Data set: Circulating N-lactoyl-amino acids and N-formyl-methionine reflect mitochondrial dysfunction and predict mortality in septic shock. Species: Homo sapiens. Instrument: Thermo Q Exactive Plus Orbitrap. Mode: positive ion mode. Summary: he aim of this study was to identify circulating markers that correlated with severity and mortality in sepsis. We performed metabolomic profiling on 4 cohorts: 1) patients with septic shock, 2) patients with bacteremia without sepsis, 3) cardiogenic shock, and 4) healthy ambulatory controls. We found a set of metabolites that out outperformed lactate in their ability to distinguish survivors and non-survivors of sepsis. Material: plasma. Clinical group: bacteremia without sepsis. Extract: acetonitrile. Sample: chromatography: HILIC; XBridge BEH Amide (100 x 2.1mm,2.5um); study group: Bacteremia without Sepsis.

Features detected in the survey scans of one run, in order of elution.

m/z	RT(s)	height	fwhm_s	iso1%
540.365	143	4.1e4	38	-
547.037	143	3.6e4	10	-
364.142	143	3.5e4	23	-
530.321	143	2.9e4	10	-
226.107	143	2.9e4	7	-
207.149	143	2.8e4	10	-
360.101	143	2.8e4	19	-
157.097	143	2.8e4	21	-
506.359	143	2.6e4	6	-
118.086	144	6.9e5	6	-
516.306	144	2.1e5	13	34
141.066	144	1.8e5	9	-
160.097	144	1.3e5	10	-
504.307	144	1.3e5	10	24
524.275	144	8.9e4	11	24
967.636	144	7.5e4	8	55
235.173	144	6.2e4	10	-
576.280	144	6.0e4	8	-
243.134	144	5.9e4	44	-
147.076	144	5.4e4	9	-
452.277	144	5.2e4	26	-
134.081	144	4.4e4	10	-
277.118	144	4.3e4	11	-
147.003	144	4.2e4	12	-
162.055	144	3.7e4	23	-
162.076	144	3.0e4	57	-
124.076	144	2.9e4	9	-
139.087	144	2.7e4	59	-
615.244	144	2.6e4	13	-
148.097	145	4.0e4	13	-
115.087	145	3.8e4	15	-
142.086	145	3.6e4	14	-
388.306	145	3.4e4	28	-
163.123	145	3.0e4	12	-
323.106	145	3.0e4	10	-
104.992	147	1.4e5	28	-
145.097	147	1.3e5	9	-
129.066	147	1.3e5	10	-
490.291	147	1.1e5	13	25
148.982	147	3.2e4	5	-
168.066	147	3.1e4	8	-
260.059	148	7.0e5	14	-
500.275	148	9.7e4	20	28
109.032	148	5.9e4	9	-
129.102	148	3.4e4	14	-
506.264	148	3.0e4	15	-
476.275	151	8.0e4	21	26
375.098	151	4.0e4	40	-
304.023	151	3.6e4	13	-
262.055	151	2.8e4	13	-
298.015	151	2.5e4	12	-
282.041	152	1.5e5	13	-
180.102	152	9.9e4	12	-
96.044	152	7.0e4	14	-
312.217	152	6.4e4	25	-
218.007	152	6.3e4	18	-
895.715	152	3.1e4	15	57
897.730	152	2.9e4	22	55
167.079	153	1.9e5	9	-
140.068	153	6.2e4	19	-
265.116	153	5.0e4	41	-
231.084	153	4.2e4	10	-
172.040	154	5.3e5	5	-
111.020	154	7.4e4	13	-
220.003	154	2.6e4	17	-
121.072	156	9.4e5	10	2
234.043	156	2.7e5	15	8
102.066	156	2.4e5	11	-
533.325	156	1.7e5	36	-
137.060	156	4.5e4	15	-
188.014	156	3.9e4	9	-
879.741	156	3.5e4	29	-
154.086	156	3.4e4	39	-
112.018	156	3.2e4	11	-
498.288	156	2.8e4	36	-
116.071	157	4.5e5	6	-
86.060	157	3.1e5	22	5
278.007	157	4.0e4	13	-
150.058	158	3.0e5	14	6
291.229	158	1.6e5	8	-
488.277	158	1.4e5	38	32
256.025	158	9.0e4	13	-
113.071	158	4.5e4	85	-
470.288	158	3.9e4	32	25
173.044	158	3.6e4	9	-
174.036	158	2.5e4	9	-
140.082	158	2.5e4	17	-
85.028	160	5.4e4	10	-
208.112	160	4.8e4	11	-
881.756	160	3.5e4	26	60
211.119	160	3.2e4	14	-
221.158	161	2.8e4	10	-
90.037	162	2.5e4	17	-
116.071	163	6.1e5	11	5
167.093	163	1.6e5	15	16
318.170	163	9.2e4	10	18
510.259	163	6.4e4	36	34
152.949	163	4.6e4	37	-
238.141	163	2.5e4	17	-
291.219	165	9.9e4	23	-
114.091	166	4.5e5	9	-
512.335	166	4.1e5	41	29
534.316	166	7.6e4	41	33
300.217	166	5.5e4	24	-
123.941	166	5.4e4	36	-
516.299	166	4.0e4	29	35
267.077	166	3.3e4	13	-
416.306	166	3.2e4	31	-
156.063	166	3.1e4	11	-
229.068	166	2.9e4	11	-
148.982	166	2.9e4	10	-
142.061	166	2.6e4	15	-
313.218	167	8.4e4	22	20
202.144	167	6.3e4	18	-
134.081	168	1.2e5	10	-
128.082	168	1.1e5	10	-
235.119	168	9.6e4	13	-
199.108	168	6.5e4	14	-
154.098	168	2.6e4	11	-
118.086	170	6.2e5	15	-
288.217	170	5.4e5	23	15
310.201	170	3.2e5	27	19
85.028	170	6.7e4	15	-
290.230	170	5.7e4	23	-
137.046	170	5.4e4	13	-
226.996	170	3.8e4	18	-
148.961	170	3.4e4	14	-
141.983	170	3.3e4	26	-
112.039	170	3.2e4	14	-
229.144	170	2.7e4	23	-
108.056	171	1.5e5	27	-
167.074	171	3.6e4	13	-
132.987	172	3.1e5	18	-
135.997	172	1.9e5	17	-
245.186	175	5.7e4	23	-
143.082	176	5.2e4	19	-
330.098	176	2.8e4	27	-
484.289	176	2.5e4	18	-
472.303	177	9.4e5	36	28
414.300	177	6.8e5	38	27
467.348	177	2.1e5	40	32
479.229	177	1.9e5	27	32
495.379	177	1.3e5	18	33
139.988	177	9.3e4	28	-
582.245	177	7.3e4	24	-
166.072	177	6.7e4	12	-
605.237	177	6.5e4	19	34
386.124	177	5.3e4	42	-
538.281	177	5.2e4	35	-
579.263	177	4.6e4	29	35
308.185	177	3.7e4	17	-
552.244	177	3.1e4	24	-
560.263	177	2.7e4	32	-
162.907	177	2.5e4	38	-
334.138	177	2.5e4	27	-
494.285	179	2.8e5	32	26
151.062	179	1.5e5	12	-
359.124	179	1.3e5	27	13
154.061	179	9.4e4	13	-
583.757	179	8.1e4	13	-
324.059	179	7.5e4	12	-
508.375	179	7.3e4	14	32
286.104	179	6.7e4	12	-
141.139	179	5.8e4	9	-
288.088	179	4.6e4	38	-
430.162	179	3.9e4	26	-
312.126	179	3.7e4	13	-
218.118	179	3.4e4	6	-
215.070	179	2.5e4	6	-
305.086	180	1.1e5	13	13
283.103	180	6.3e4	13	-
185.092	180	4.8e4	12	-
308.085	181	1.2e5	12	-
136.062	181	1.2e5	17	-
341.157	181	6.8e4	12	-
321.060	181	4.6e4	15	-
202.180	182	7.3e5	9	12
118.086	184	7.0e5	14	-
128.954	184	5.0e5	26	-
107.967	184	2.3e5	33	-
174.998	184	2.0e5	15	-
144.928	184	1.4e5	33	-
145.076	184	1.0e5	15	-
246.109	184	4.5e4	9	-
200.005	184	3.7e4	28	-
289.071	184	3.4e4	26	-
175.985	184	3.2e4	15	-
159.970	184	3.1e4	27	-
321.976	184	2.9e4	8	-
216.123	184	2.6e4	10	-
285.071	184	2.5e4	18	-
104.992	185	2.1e5	17	-
200.997	185	2.1e5	28	-
305.197	185	1.5e5	8	15
224.029	185	7.4e4	19	-
269.126	185	3.8e4	6	-
197.001	185	3.4e4	25	-
190.972	185	3.2e4	14	-
235.108	185	3.1e4	8	-
114.091	186	4.4e5	18	-
174.103	186	4.3e5	8	9
175.002	186	4.2e5	6	-
126.128	186	8.9e4	6	-
188.176	186	3.8e4	80	-
641.214	186	3.5e4	15	-
80.948	188	7.4e5	5	-
182.104	188	4.6e5	5	-
96.922	188	2.5e5	5	-
226.069	188	1.3e5	5	-
325.017	188	1.3e5	5	-
664.289	188	1.2e5	5	-
195.099	188	9.0e4	6	-
641.308	188	7.3e4	4	-
251.083	188	4.9e4	8	-
267.009	188	4.0e4	8	-
126.066	188	3.8e4	9	-
172.097	188	3.5e4	27	-
144.987	188	3.3e4	10	-
288.192	188	3.3e4	4	-
122.081	189	8.5e5	18	-
583.255	189	8.2e5	23	41
186.076	189	3.5e5	6	-
82.945	189	3.0e5	8	-
138.043	189	2.6e5	5	-
125.071	189	2.0e5	29	-
267.059	189	1.7e5	5	-
478.197	189	1.2e5	20	34
220.108	189	1.1e5	6	-
138.906	189	1.1e5	5	-
190.050	189	1.1e5	7	-
581.239	189	1.0e5	23	-
180.066	189	1.0e5	15	-
490.207	189	9.9e4	18	-
198.862	189	9.5e4	10	-
168.066	189	8.6e4	5	-
98.919	189	8.4e4	10	-
243.134	189	8.2e4	7	-
223.097	189	8.0e4	6	-
101.071	189	7.5e4	62	-
89.035	189	6.8e4	5	-
281.113	189	6.6e4	5	-
128.071	189	6.5e4	15	-
343.005	189	6.4e4	7	-
132.102	189	4.5e4	13	-
155.070	189	4.5e4	25	-
127.123	189	4.4e4	5	-
118.069	189	4.3e4	72	-
188.092	189	4.2e4	9	-
226.107	189	3.9e4	4	-
481.068	189	3.8e4	5	-
346.132	189	3.7e4	4	-
290.105	189	3.6e4	4	-
116.082	189	2.8e4	24	-
310.132	189	2.7e4	6	-
245.077	190	7.3e5	7	-
138.055	190	4.7e5	6	-
188.071	190	3.2e5	12	11
257.113	190	3.1e5	7	-
337.142	190	1.9e5	7	-
563.380	190	1.5e5	8	-
105.034	190	1.1e5	7	-
526.265	190	1.1e5	19	45
256.821	190	1.1e5	13	-
196.865	190	9.6e4	16	-
137.040	190	8.8e4	5	-
132.065	190	8.8e4	6	-
240.071	190	8.4e4	30	-
408.180	190	8.3e4	5	-
118.065	190	6.5e4	6	-
718.021	190	6.5e4	5	-
251.102	190	6.4e4	6	-
221.092	190	6.2e4	7	-
522.179	190	6.1e4	17	-
274.201	190	6.1e4	9	-
716.026	190	6.0e4	10	-
144.066	190	5.6e4	5	-
300.143	190	4.8e4	16	-
250.988	190	4.5e4	4	-
290.269	190	4.1e4	28	-
193.163	191	2.8e5	7	-
370.172	191	1.6e5	9	-
332.243	191	1.4e5	13	-
158.118	191	1.1e5	5	-
86.070	191	1.0e5	14	-
254.824	191	6.7e4	10	-
71.060	191	3.7e4	9	-
114.058	192	6.1e5	9	-
124.087	192	3.4e5	111	-
258.108	192	2.1e5	11	-
450.201	192	7.8e4	9	-
272.795	192	7.0e4	8	-
364.142	192	6.8e4	8	-
72.044	192	5.5e4	16	-
172.119	194	8.5e5	11	-
249.107	194	2.4e5	6	-
339.141	194	2.0e5	9	-
152.022	194	1.2e5	6	-
119.089	194	8.3e4	8	-
114.074	195	6.6e5	7	-
155.093	195	1.2e5	12	-
113.058	195	8.4e4	11	-
426.321	195	5.5e4	22	-
100.076	196	3.6e5	17	-
371.167	196	2.8e5	7	-
112.050	197	3.0e5	14	-
86.071	197	2.8e5	10	-
256.300	197	1.8e5	117	-
99.043	197	1.5e5	12	-
226.082	197	1.4e5	12	-
117.084	197	9.9e4	7	-
71.048	197	7.5e4	12	-
79.228	197	6.7e4	9	-
97.076	197	5.9e4	6	-
79.450	198	6.2e4	5	-
114.053	200	5.9e5	6	-
114.082	200	4.6e5	14	-
115.073	200	4.1e5	11	-
188.128	200	8.9e4	19	-
787.603	201	4.2e4	5	-
114.107	202	6.2e5	9	-
238.130	202	2.3e5	9	-
79.228	202	1.1e5	6	-
285.124	202	6.5e4	36	-
313.983	202	5.1e4	8	-
284.186	202	4.7e4	6	-
111.055	203	2.8e5	55	-
181.086	203	8.8e4	10	-
243.127	203	6.4e4	9	-
314.779	203	2.5e4	9	-
186.185	205	1.1e5	5	-
114.128	205	3.9e4	8	-
167.045	205	2.9e4	9	-
149.071	205	2.9e4	14	-
247.092	206	3.6e5	9	12
115.050	206	3.4e5	9	-
223.096	206	1.4e5	11	-
160.133	206	7.1e4	17	-
229.082	206	5.3e4	8	-
251.102	206	4.5e4	10	-
133.050	206	3.0e4	5	-
250.988	206	2.5e4	17	-
260.186	207	8.4e5	10	13
100.112	207	7.2e5	5	-
181.061	207	9.0e4	13	-
79.672	207	6.6e4	9	-
175.054	207	5.6e4	8	-
83.086	207	3.6e4	5	-
585.269	207	2.9e4	8	-
138.906	207	2.8e4	9	-
399.347	207	2.5e4	35	-
128.082	207	2.5e4	14	-
271.092	208	8.9e5	9	13
116.107	208	6.3e5	5	-
125.164	208	4.5e5	5	-
179.147	208	1.6e5	5	-
139.050	208	1.3e5	13	-
159.051	208	5.3e4	9	-
152.057	208	3.6e4	6	-
128.143	210	4.1e4	6	-
127.073	210	4.0e4	9	-
121.040	210	3.8e4	13	-
122.024	210	2.8e4	8	-
143.082	211	2.6e5	9	-
120.011	211	1.1e5	30	-
78.784	211	7.3e4	8	-
665.245	211	6.2e4	6	-
133.032	211	4.8e4	9	-
220.080	211	3.8e4	18	-
603.293	212	2.8e5	5	33
102.128	212	2.3e5	13	-
621.303	212	2.1e5	5	31
583.324	212	7.7e4	5	-
638.330	212	7.5e4	5	-
601.335	212	4.0e4	8	-
377.145	212	3.6e4	8	-
388.160	212	3.4e4	8	-
150.113	213	5.0e5	6	6
163.042	213	2.1e5	8	-
126.066	213	9.8e4	9	-
581.309	213	6.5e4	5	-
599.319	213	5.3e4	5	-
275.095	213	3.3e4	35	-
416.316	213	3.1e4	9	-
583.255	215	2.4e5	8	36
579.293	215	1.5e5	5	36
597.303	215	1.3e5	5	-
296.149	215	1.0e5	9	-
154.072	215	9.1e4	9	-
298.115	215	8.2e4	10	-
97.065	215	5.4e4	11	-
258.170	215	5.1e4	11	-
821.070	215	4.4e4	15	-
337.274	215	4.3e4	9	-
551.561	215	4.1e4	15	-
310.550	215	4.1e4	13	-
581.239	215	3.9e4	8	-
346.038	215	3.9e4	20	-
473.553	215	3.4e4	14	-
133.086	215	2.9e4	6	-
705.840	216	1.5e5	9	-
